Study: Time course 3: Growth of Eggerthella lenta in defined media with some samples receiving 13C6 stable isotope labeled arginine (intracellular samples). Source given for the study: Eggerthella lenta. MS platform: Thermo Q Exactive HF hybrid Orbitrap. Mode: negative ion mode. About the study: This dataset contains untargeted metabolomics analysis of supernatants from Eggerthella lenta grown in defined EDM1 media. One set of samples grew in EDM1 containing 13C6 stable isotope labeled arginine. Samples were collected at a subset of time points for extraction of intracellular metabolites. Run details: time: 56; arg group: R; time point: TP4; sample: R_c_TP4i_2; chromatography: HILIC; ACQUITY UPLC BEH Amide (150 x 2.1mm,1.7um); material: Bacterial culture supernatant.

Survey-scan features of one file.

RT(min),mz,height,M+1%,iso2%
3.99,89.0399,2.6e4,-,-
3.99,125.8732,2.5e4,-,-
3.99,174.0021,2.2e4,-,-
3.99,144.9594,2.1e4,-,-
3.99,114.0245,2.0e4,-,-
3.99,190.9497,1.7e4,-,-
3.99,231.9974,1.6e4,-,-
3.99,243.9684,1.5e4,-,-
3.99,319.8277,1.5e4,-,-
3.99,269.9905,1.4e4,-,-
3.99,241.9150,1.4e4,-,-
3.99,146.9713,1.3e4,-,-
3.99,117.0213,1.3e4,-,-
4.00,311.1692,2.2e4,-,-
4.00,172.9471,2.1e4,-,-
4.02,112.9879,4.4e4,-,-
4.02,229.9526,2.6e4,-,-
4.02,268.9354,1.3e4,-,-
4.03,215.8687,5.2e4,-,-
4.03,218.0131,5.0e4,-,-
4.03,213.8896,4.0e4,-,-
4.03,281.0088,3.3e4,-,-
4.03,333.8391,2.4e4,-,-
4.03,183.8982,1.4e4,-,-
4.03,132.9235,1.4e4,-,-
4.03,157.9313,1.3e4,-,-
4.04,297.8695,3.9e4,-,-
4.04,157.0120,3.8e4,-,-
4.04,113.0086,3.8e4,-,-
4.04,89.0092,2.4e4,-,-
4.04,335.8358,1.9e4,-,-
4.07,263.8897,3.3e4,-,-
4.09,160.0439,2.8e4,-,-
4.09,261.8135,1.9e4,-,-
4.09,165.0193,1.8e4,-,-
4.09,118.9267,1.7e4,-,-
4.09,127.8703,1.5e4,-,-
4.09,142.9821,1.3e4,-,-
4.11,135.0107,7.1e4,-,-
4.11,91.0203,4.7e4,-,-
4.11,225.9643,1.4e4,-,-
4.12,100.9610,2.3e4,-,-
4.12,277.1845,2.0e4,-,-
4.12,155.8743,1.4e4,-,-
4.12,175.9814,1.4e4,-,-
4.13,214.8232,2.0e4,-,-
4.13,166.8333,1.2e4,-,-
4.14,354.0319,1.5e4,-,-
4.15,89.0400,1.9e4,-,-
4.17,164.0929,2.0e4,-,-
4.18,241.8395,1.6e4,-,-
4.18,271.9217,1.2e4,-,-
4.19,100.9337,2.0e5,-,-
4.19,80.9169,1.4e5,-,-
4.19,180.8131,8.6e4,-,-
4.19,301.7695,7.6e4,-,-
4.19,208.7866,6.6e4,-,-
4.19,243.7555,2.7e4,-,-
4.19,243.8375,1.8e4,-,-
4.19,291.2003,1.7e4,-,-
4.19,329.1910,1.7e4,-,-
4.19,361.7810,1.5e4,-,-
4.21,258.8297,1.4e5,8,109
4.21,176.8175,1.3e5,-,-
4.21,78.9190,1.2e5,-,-
4.21,222.7650,8.3e4,-,-
4.21,204.7916,7.9e4,-,-
4.21,135.0107,6.7e4,-,-
4.21,299.7720,5.1e4,-,-
4.21,303.7668,4.0e4,-,-
4.21,241.7583,3.6e4,-,-
4.21,239.7606,2.2e4,-,-
4.21,165.8947,2.2e4,-,-
4.21,182.8106,1.7e4,-,-
4.21,226.9967,1.7e4,-,-
4.21,226.7612,1.3e4,-,-
4.22,206.7893,1.1e5,-,-
4.22,61.9791,4.1e4,-,-
4.22,220.7671,3.5e4,-,-
4.22,277.7582,3.4e4,-,-
4.22,250.7393,2.2e4,-,-
4.22,229.8153,2.0e4,-,-
4.22,279.7561,1.4e4,-,-
4.22,252.7370,1.3e4,-,-
4.22,224.8494,1.2e4,-,-
4.23,178.8154,1.9e5,-,-
4.23,224.7631,7.0e4,-,-
4.23,61.9875,3.4e4,-,-
4.23,275.7604,2.0e4,-,-
4.23,305.0130,1.9e4,-,-
4.23,216.8182,1.7e4,-,-
4.23,146.9053,1.7e4,-,-
4.23,185.8178,1.6e4,-,-
4.23,309.8008,1.3e4,-,-
4.23,256.8346,1.3e4,-,-
4.24,311.7986,1.2e4,-,-
4.25,116.0718,9.9e4,-,-
4.25,254.0157,5.5e4,-,-
4.25,294.8969,2.1e4,-,-
4.25,251.0596,1.5e4,-,-
4.27,112.9880,3.7e4,-,-
4.27,214.8208,2.2e4,-,-
4.27,190.8790,2.1e4,-,-
4.29,292.8703,1.4e4,-,-
4.34,138.0198,1.5e4,-,-
4.34,190.9175,1.3e4,-,-
4.34,246.8646,1.3e4,-,-
4.34,189.9054,1.3e4,-,-
4.36,100.9337,1.4e5,-,-
4.36,267.8482,4.9e4,-,-
4.36,113.0086,2.9e4,-,-
4.37,447.1349,6.7e4,23,-
4.37,191.9286,3.2e4,-,-
4.38,118.0510,1.4e5,-,-
4.38,112.9639,3.1e4,-,-
4.38,326.0369,2.2e4,-,-
4.39,90.9878,5.4e4,-,-
4.39,140.9862,5.0e4,-,-
4.39,190.8798,2.6e4,-,-
4.39,189.8095,1.3e4,-,-
4.39,186.1138,1.3e4,-,-
4.40,187.8131,2.1e4,-,-
4.40,498.7846,1.3e4,-,-
4.40,196.8535,1.2e4,-,-
4.42,351.8687,1.3e4,-,-
4.43,91.0001,2.0e4,-,-
4.46,90.9337,8.9e4,-,-
4.46,182.9194,3.0e4,-,-
4.46,260.9164,1.7e4,-,-
4.46,212.0635,1.3e4,-,-
4.47,135.0107,6.7e4,-,-
4.47,236.9298,3.5e4,-,-
4.47,146.9713,2.2e4,-,-
4.47,220.8732,1.5e4,-,-
4.48,116.0718,1.1e5,-,-
4.48,212.0190,2.2e4,-,-
4.48,91.0077,2.1e4,-,-
4.48,103.0038,1.6e4,-,-
4.48,241.8301,1.4e4,-,-
4.48,264.9476,1.3e4,-,-
4.48,302.8990,1.2e4,-,-
4.49,217.8780,2.8e4,-,-
4.49,241.8932,1.6e4,-,-
4.50,214.8226,2.6e4,-,-
4.50,146.9690,1.2e4,-,-
4.53,190.9760,3.0e4,-,-
4.53,267.8746,2.8e4,-,-
4.53,187.9091,2.5e4,-,-
4.53,241.9693,1.5e4,-,-
4.54,146.9414,1.6e4,-,-
4.54,343.8203,1.3e4,-,-
4.55,214.8199,2.3e4,-,-
4.55,212.1297,2.0e4,-,-
4.55,256.8935,1.2e4,-,-
4.57,171.0664,1.4e5,10,-
4.57,377.1358,1.9e4,-,-
4.57,241.8278,1.4e4,-,-
4.58,103.9202,4.4e4,-,-
4.58,247.8926,3.3e4,-,-
4.58,196.9220,1.3e4,-,-
4.59,240.9024,1.4e5,-,-
4.59,135.0107,5.9e4,-,-
4.59,127.0765,1.6e4,-,-
4.61,214.9366,3.1e4,-,-
4.61,190.9384,1.5e4,-,-
4.61,360.8815,1.4e4,-,-
4.62,239.9036,1.2e5,-,-
4.63,235.0825,1.1e5,13,-
4.63,90.9337,8.4e4,-,-
4.63,292.8965,6.3e4,-,-
4.63,298.0783,3.4e4,-,-
4.63,324.8465,2.1e4,-,-
4.63,216.8844,2.0e4,-,-
4.63,163.9137,1.8e4,-,-
4.63,146.9701,1.7e4,-,-
4.63,351.8686,1.5e4,-,-
4.63,187.8888,1.4e4,-,-
4.63,245.9027,1.3e4,-,-
4.63,220.1017,1.2e4,-,-
4.64,199.0283,2.5e4,-,-
4.64,206.9219,2.2e4,-,-
4.65,212.8849,1.6e5,-,-
4.65,214.8683,1.8e4,-,-
4.65,100.9535,1.8e4,-,-
4.65,184.8899,1.5e4,-,-
4.66,226.9093,9.0e4,-,-
4.66,228.9047,3.7e4,-,-
4.66,112.9642,2.9e4,-,-
4.66,242.8998,2.5e4,-,-
4.66,166.8918,1.6e4,-,-
4.66,241.8322,1.6e4,-,-
4.66,178.9161,1.6e4,-,-
4.68,186.8978,8.1e4,-,-
4.68,140.9861,5.1e4,-,-
4.68,180.9191,3.7e4,-,-
4.68,188.8948,3.0e4,-,-
4.68,194.0824,1.9e4,-,-
4.68,370.8396,1.6e4,-,-
4.68,219.9301,1.5e4,-,-
4.68,60.4752,1.4e4,-,-
